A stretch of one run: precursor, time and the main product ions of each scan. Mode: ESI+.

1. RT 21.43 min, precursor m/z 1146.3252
295.0974 ... 14; 355.0323 ... 30; 429.0321 ... 48; 786.0615 ... 30; 862.5112 ... 15; 956.9318 ... 15; 1057.5143 ... 17; 1086.6016 ... 19
1110.2759 ... 45; 1111.1409 ... 100

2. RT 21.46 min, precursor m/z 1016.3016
281.0477 ... 48; 282.0842 ... 40; 355.0814 ... 77; 357.1213 ... 69; 431.1000 ... 64; 432.1074 ... 39; 504.2608 ... 45; 505.0701 ... 61
967.2305 ... 100; 981.2952 ... 96

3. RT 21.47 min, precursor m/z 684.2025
149.0450 ... 29; 221.0845 ... 48; 225.0431 ... 27; 281.0513 ... 19; 285.0099 ... 18; 341.0178 ... 100; 355.0703 ... 68; 359.0288 ... 75
400.9848 ... 16; 429.0887 ... 44

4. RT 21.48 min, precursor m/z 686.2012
149.0449 ... 54; 221.0845 ... 70; 341.0177 ... 100; 342.0183 ... 53; 343.0158 ... 93; 355.0702 ... 66; 357.0676 ... 71; 359.0289 ... 73
361.0262 ... 77; 431.0868 ... 55

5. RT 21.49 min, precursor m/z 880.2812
163.0607 ... 5; 207.0695 ... 2; 223.0640 ... 4; 237.0797 ... 100; 238.0803 ... 27; 239.0762 ... 22; 311.0982 ... 6; 312.0992 ... 2
313.0961 ... 3

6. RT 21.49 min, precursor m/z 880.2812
237.0093 ... 16; 238.0065 ... 6; 239.0051 ... 5; 311.0333 ... 2; 609.0864 ... 5; 829.0513 ... 2; 830.4731 ... 27; 831.1157 ... 100

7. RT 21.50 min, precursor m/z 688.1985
149.0450 ... 46; 221.0844 ... 42; 223.0808 ... 37; 341.0177 ... 37; 342.0184 ... 36; 343.0155 ... 100; 344.0162 ... 39; 345.0134 ... 42
357.0681 ... 66; 361.0261 ... 74

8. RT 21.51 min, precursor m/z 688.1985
342.9839 ... 18; 344.9272 ... 8; 355.0077 ... 8; 357.0771 ... 22; 359.0747 ... 9; 429.0190 ... 16; 430.0446 ... 23; 431.0183 ... 100
431.9944 ... 53; 433.0136 ... 80

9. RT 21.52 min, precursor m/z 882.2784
163.0602 ... 5; 223.0640 ... 4; 237.0794 ... 100; 238.0799 ... 43; 239.0760 ... 57; 240.0768 ... 10; 241.0718 ... 4; 311.0985 ... 5
312.1004 ... 2; 313.0959 ... 5

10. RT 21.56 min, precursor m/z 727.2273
364.1861 ... 26; 365.7297 ... 25; 390.2498 ... 26; 391.2111 ... 80; 608.5356 ... 32; 623.2147 ... 23; 665.6035 ... 29; 683.3671 ... 28
709.6595 ... 43; 710.5064 ... 100

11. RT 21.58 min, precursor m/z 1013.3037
281.0986 ... 33; 341.1143 ... 18; 355.1543 ... 41; 356.2553 ... 35; 429.0946 ... 79; 430.1240 ... 46; 503.2327 ... 36; 504.1018 ... 50
964.2286 ... 100; 977.7938 ... 54

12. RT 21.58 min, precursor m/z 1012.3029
281.0510 ... 32; 341.1324 ... 20; 355.1199 ... 42; 371.0887 ... 11; 429.0523 ... 100; 445.0267 ... 10; 503.0702 ... 64; 961.8984 ... 14
963.1117 ... 44; 977.2686 ... 21

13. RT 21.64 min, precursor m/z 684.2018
149.0449 ... 29; 221.0844 ... 46; 225.0430 ... 27; 281.0515 ... 17; 285.0098 ... 17; 341.0177 ... 100; 355.0701 ... 68; 359.0287 ... 73
400.9843 ... 17; 429.0886 ... 42

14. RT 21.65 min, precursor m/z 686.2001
149.0448 ... 57; 221.0846 ... 73; 341.0176 ... 98; 342.0178 ... 56; 343.0161 ... 100; 355.0704 ... 61; 357.0681 ... 81; 359.0288 ... 74
361.0265 ... 88; 431.0875 ... 50

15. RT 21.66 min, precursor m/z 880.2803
163.0602 ... 3; 207.0704 ... 2; 223.0634 ... 4; 237.0794 ... 100; 238.0799 ... 26; 239.0762 ... 23; 311.0999 ... 5; 313.0958 ... 3

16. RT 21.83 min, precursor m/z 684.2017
149.0449 ... 30; 221.0844 ... 48; 225.0430 ... 29; 281.0513 ... 19; 285.0098 ... 18; 341.0177 ... 100; 355.0701 ... 72; 359.0287 ... 77
400.9844 ... 17; 429.0886 ... 44

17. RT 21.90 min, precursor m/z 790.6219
184.0099 ... 100; 184.9814 ... 18; 185.9206 ... 4; 343.1366 ... 3; 747.4571 ... 10

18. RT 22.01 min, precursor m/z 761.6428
183.9673 ... 100; 184.9913 ... 27; 186.0045 ... 10; 742.5599 ... 2; 743.5784 ... 23

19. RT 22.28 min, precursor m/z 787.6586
184.0441 ... 100; 184.9996 ... 26; 186.0064 ... 8; 768.6789 ... 3; 769.5693 ... 22

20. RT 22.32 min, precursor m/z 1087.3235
354.9567 ... 94; 356.0900 ... 32; 357.0724 ... 36; 429.0801 ... 65; 430.0471 ... 27; 503.0649 ... 36; 505.1042 ... 26; 1037.9663 ... 41
1039.2194 ... 100; 1053.2642 ... 60

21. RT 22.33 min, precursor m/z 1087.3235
280.9992 ... 56; 354.9781 ... 100; 355.9874 ... 99; 428.9624 ... 75; 430.0930 ... 35; 503.0591 ... 48; 504.0840 ... 44; 1037.5713 ... 66
1038.2292 ... 78; 1052.1971 ... 40

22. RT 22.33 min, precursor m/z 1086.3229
266.9757 ... 13; 281.0246 ... 37; 340.9289 ... 21; 354.9323 ... 100; 429.0327 ... 66; 445.0061 ... 13; 502.9612 ... 52; 1035.5447 ... 13
1037.0470 ... 58; 1051.0800 ... 29

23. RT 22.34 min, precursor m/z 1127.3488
498.2256 ... 18; 579.0526 ... 22; 633.4539 ... 29; 642.6682 ... 23; 780.8011 ... 22; 953.8711 ... 56; 997.5829 ... 41; 1008.9468 ... 17
1068.2953 ... 24; 1110.8794 ... 100

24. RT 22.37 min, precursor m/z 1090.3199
355.0773 ... 43; 356.1015 ... 33; 357.0473 ... 53; 358.0887 ... 36; 431.0601 ... 64; 505.0856 ... 43; 506.0415 ... 26; 1040.1406 ... 38
1041.1425 ... 100; 1055.1490 ... 42

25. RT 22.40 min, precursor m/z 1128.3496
498.3139 ... 42; 499.3809 ... 59; 628.0401 ... 43; 781.7984 ... 55; 810.5947 ... 95; 912.8564 ... 46; 968.7055 ... 61; 1000.5868 ... 37
1082.0642 ... 30; 1112.7723 ... 100

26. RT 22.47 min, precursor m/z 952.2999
236.9842 ... 25; 311.0258 ... 4; 607.0186 ... 4; 681.1036 ... 11; 902.4913 ... 25; 903.1405 ... 100

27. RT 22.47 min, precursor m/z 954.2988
163.0606 ... 4; 207.0688 ... 3; 223.0641 ... 5; 237.0796 ... 100; 238.0802 ... 25; 239.0762 ... 20; 311.0984 ... 5

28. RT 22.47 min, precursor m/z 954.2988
237.0584 ... 13; 238.0911 ... 4; 239.0412 ... 3; 682.1218 ... 2; 683.1714 ... 6; 904.1632 ... 16; 905.1836 ... 100

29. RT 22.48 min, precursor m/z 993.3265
506.3873 ... 50; 844.5225 ... 57; 853.3101 ... 29; 873.7577 ... 23; 908.4757 ... 42; 958.0142 ... 23; 974.4221 ... 37; 975.5457 ... 100
976.6655 ... 44; 984.2331 ... 46

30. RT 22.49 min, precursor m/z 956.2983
163.0606 ... 4; 223.0640 ... 7; 225.0604 ... 2; 237.0796 ... 100; 238.0802 ... 40; 239.0761 ... 46; 240.0776 ... 9; 241.0725 ... 2
311.0983 ... 5; 313.0959 ... 4

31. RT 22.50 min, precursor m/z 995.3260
234.9498 ... 26; 713.2792 ... 36; 795.3018 ... 27; 852.4284 ... 44; 855.6642 ... 100; 874.5084 ... 43; 881.5894 ... 30; 921.9457 ... 30
937.8400 ... 43; 952.6917 ... 29

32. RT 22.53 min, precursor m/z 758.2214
149.0451 ... 64; 221.0848 ... 50; 225.0434 ... 30; 281.0517 ... 100; 299.0622 ... 71; 341.0183 ... 71; 355.0707 ... 48; 359.0292 ... 52
415.0376 ... 62; 429.0892 ... 20

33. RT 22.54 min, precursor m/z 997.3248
306.1860 ... 26; 463.2212 ... 31; 854.7731 ... 42; 868.1988 ... 31; 879.6982 ... 26; 912.4807 ... 55; 935.9069 ... 39; 937.9989 ... 41
978.8068 ... 100; 980.0377 ... 56

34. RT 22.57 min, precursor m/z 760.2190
149.0449 ... 91; 221.0845 ... 59; 281.0513 ... 100; 282.0518 ... 41; 283.0485 ... 46; 299.0618 ... 69; 341.0179 ... 56; 343.0158 ... 43
359.0293 ... 42; 417.0355 ... 47

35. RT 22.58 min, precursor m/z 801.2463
184.0184 ... 100; 185.0345 ... 16; 782.5861 ... 22; 783.6743 ... 4

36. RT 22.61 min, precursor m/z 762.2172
281.0315 ... 78; 282.0549 ... 55; 283.0225 ... 100; 284.0600 ... 34; 431.0479 ... 57; 433.0283 ... 45; 505.0588 ... 87; 506.0507 ... 56
507.0521 ... 98; 638.4488 ... 38

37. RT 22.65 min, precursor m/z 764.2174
149.0449 ... 93; 151.0415 ... 63; 184.0734 ... 87; 223.0811 ... 49; 262.2534 ... 75; 283.0479 ... 100; 301.0596 ... 82; 343.0156 ... 58
419.0317 ... 54; 639.5883 ... 87

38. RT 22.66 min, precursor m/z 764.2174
282.0495 ... 40; 283.0407 ... 79; 284.0379 ... 43; 285.0583 ... 54; 433.1339 ... 35; 506.0898 ... 42; 507.0668 ... 70; 509.1130 ... 56
584.6111 ... 53; 639.6177 ... 100

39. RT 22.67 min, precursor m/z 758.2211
149.0450 ... 65; 221.0845 ... 54; 225.0431 ... 32; 281.0514 ... 100; 299.0619 ... 71; 341.0179 ... 74; 355.0703 ... 52; 359.0288 ... 56
415.0371 ... 62; 429.0886 ... 19

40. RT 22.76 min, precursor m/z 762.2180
149.0447 ... 43; 184.0732 ... 100; 221.0842 ... 25; 281.0516 ... 28; 283.0484 ... 38; 294.3152 ... 24; 301.0589 ... 27; 343.0148 ... 29
417.0342 ... 26; 638.5845 ... 61

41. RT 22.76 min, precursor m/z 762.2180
184.0472 ... 17; 280.9985 ... 33; 281.9301 ... 17; 283.0941 ... 57; 431.0833 ... 23; 433.1087 ... 23; 505.0224 ... 36; 506.0701 ... 25
507.0843 ... 44; 638.4871 ... 100

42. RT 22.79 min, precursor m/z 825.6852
184.0396 ... 100; 185.0798 ... 2; 642.5574 ... 2; 765.6599 ... 8; 766.5557 ... 46; 796.0831 ... 3; 807.7311 ... 24

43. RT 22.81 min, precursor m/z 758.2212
149.0449 ... 62; 184.0734 ... 37; 221.0845 ... 52; 225.0430 ... 29; 281.0513 ... 100; 299.0620 ... 72; 341.0178 ... 73; 355.0702 ... 46
359.0287 ... 54; 415.0373 ... 61

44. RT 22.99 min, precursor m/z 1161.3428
343.0952 ... 22; 356.0987 ... 19; 357.1178 ... 32; 429.1137 ... 15; 431.1196 ... 27; 505.1584 ... 19; 824.7568 ... 19; 1112.8839 ... 100
1113.7179 ... 58; 1127.1119 ... 19

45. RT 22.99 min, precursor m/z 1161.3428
355.1218 ... 44; 429.0647 ... 18; 430.1737 ... 23; 447.1870 ... 12; 577.1423 ... 12; 652.3098 ... 10; 994.1208 ... 11; 1112.2889 ... 100
1125.7261 ... 12; 1143.8954 ... 26

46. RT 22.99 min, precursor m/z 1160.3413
281.0316 ... 19; 355.1016 ... 100; 429.1025 ... 93; 503.3550 ... 21; 825.6562 ... 19; 873.2407 ... 33; 997.7587 ... 17; 1071.1375 ... 41
1111.1960 ... 60; 1141.6703 ... 42

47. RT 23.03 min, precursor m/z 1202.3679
837.6361 ... 36; 855.6731 ... 39; 857.7065 ... 32; 1121.0026 ... 14; 1127.9863 ... 14; 1141.9681 ... 37; 1147.8566 ... 19; 1170.6271 ... 37
1183.9276 ... 100; 1185.1046 ... 15

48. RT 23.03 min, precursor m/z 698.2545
147.0658 ... 15; 149.0451 ... 52; 207.0327 ... 21; 221.0847 ... 100; 225.0433 ... 68; 239.0954 ... 33; 281.0516 ... 42; 295.1036 ... 24
299.0621 ... 30; 369.1223 ... 10

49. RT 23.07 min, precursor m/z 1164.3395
430.9823 ... 27; 612.4504 ... 19; 980.8587 ... 28; 1005.8167 ... 23; 1104.9375 ... 31; 1105.8644 ... 26; 1115.2954 ... 48; 1119.6152 ... 48
1145.6824 ... 100; 1146.6080 ... 34

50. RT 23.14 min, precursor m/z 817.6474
184.0290 ... 100; 184.9956 ... 26; 186.0159 ... 15; 187.0272 ... 4; 799.6110 ... 13

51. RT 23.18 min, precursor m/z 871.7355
687.4836 ... 17; 688.4864 ... 100; 689.4563 ... 20; 787.5787 ... 17; 811.5500 ... 18; 812.6149 ... 63; 813.5101 ... 72; 825.6118 ... 36
836.8279 ... 16; 853.7824 ... 74

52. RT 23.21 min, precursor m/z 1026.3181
237.0352 ... 16; 311.0391 ... 3; 681.1145 ... 5; 755.1166 ... 9; 975.3951 ... 3; 976.5031 ... 18; 977.1830 ... 100

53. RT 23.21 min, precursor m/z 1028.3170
163.0603 ... 4; 207.0676 ... 2; 223.0633 ... 6; 237.0793 ... 100; 238.0801 ... 21; 239.0762 ... 16; 311.0990 ... 6

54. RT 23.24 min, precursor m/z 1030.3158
163.0607 ... 4; 223.0641 ... 6; 225.0577 ... 3; 237.0795 ... 100; 238.0794 ... 41; 239.0760 ... 40; 240.0779 ... 7; 312.0990 ... 3
330.7725 ... 2; 356.0700 ... 3

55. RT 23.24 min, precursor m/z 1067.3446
810.4977 ... 5; 834.4805 ... 6; 900.5467 ... 4; 919.8738 ... 5; 956.5260 ... 24; 1008.7999 ... 4; 1011.5151 ... 23; 1012.5255 ... 100
1049.7365 ... 20; 1050.7069 ... 3

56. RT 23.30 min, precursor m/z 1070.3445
282.8826 ... 20; 887.3348 ... 23; 914.6719 ... 21; 958.5068 ... 20; 966.9064 ... 24; 1014.5251 ... 29; 1025.0881 ... 22; 1031.6298 ... 19
1052.0465 ... 21; 1052.9680 ... 100

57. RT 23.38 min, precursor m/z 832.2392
149.0450 ... 32; 221.0846 ... 47; 225.0432 ... 19; 281.0515 ... 47; 285.0099 ... 20; 299.0620 ... 33; 341.0180 ... 26; 355.0704 ... 100
359.0290 ... 19; 415.0373 ... 26

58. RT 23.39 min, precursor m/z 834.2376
149.0449 ... 61; 221.0845 ... 74; 225.0431 ... 29; 281.0514 ... 63; 285.0099 ... 32; 299.0619 ... 47; 341.0176 ... 29; 355.0703 ... 100
356.0708 ... 50; 357.0678 ... 68

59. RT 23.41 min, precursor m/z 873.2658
689.6079 ... 14; 690.6090 ... 9; 710.5280 ... 14; 711.7141 ... 9; 813.6296 ... 100; 814.7391 ... 37; 835.6408 ... 10; 843.6434 ... 11
854.7802 ... 58; 855.6033 ... 14

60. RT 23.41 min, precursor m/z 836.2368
149.0448 ... 17; 221.0841 ... 18; 281.0513 ... 11; 355.0700 ... 19; 356.0703 ... 17; 357.0675 ... 28; 358.0680 ... 11; 652.6008 ... 100
653.6044 ... 28; 776.5940 ... 42

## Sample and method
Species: Homo sapiens
Acquired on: LTQ Velos ETD
Study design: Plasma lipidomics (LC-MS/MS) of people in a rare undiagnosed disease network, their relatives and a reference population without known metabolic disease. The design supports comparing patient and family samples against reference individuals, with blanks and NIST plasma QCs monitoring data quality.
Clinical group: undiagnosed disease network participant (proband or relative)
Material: blood plasma
Method: LC-MS/MS lipidomics positive mode
Dataset: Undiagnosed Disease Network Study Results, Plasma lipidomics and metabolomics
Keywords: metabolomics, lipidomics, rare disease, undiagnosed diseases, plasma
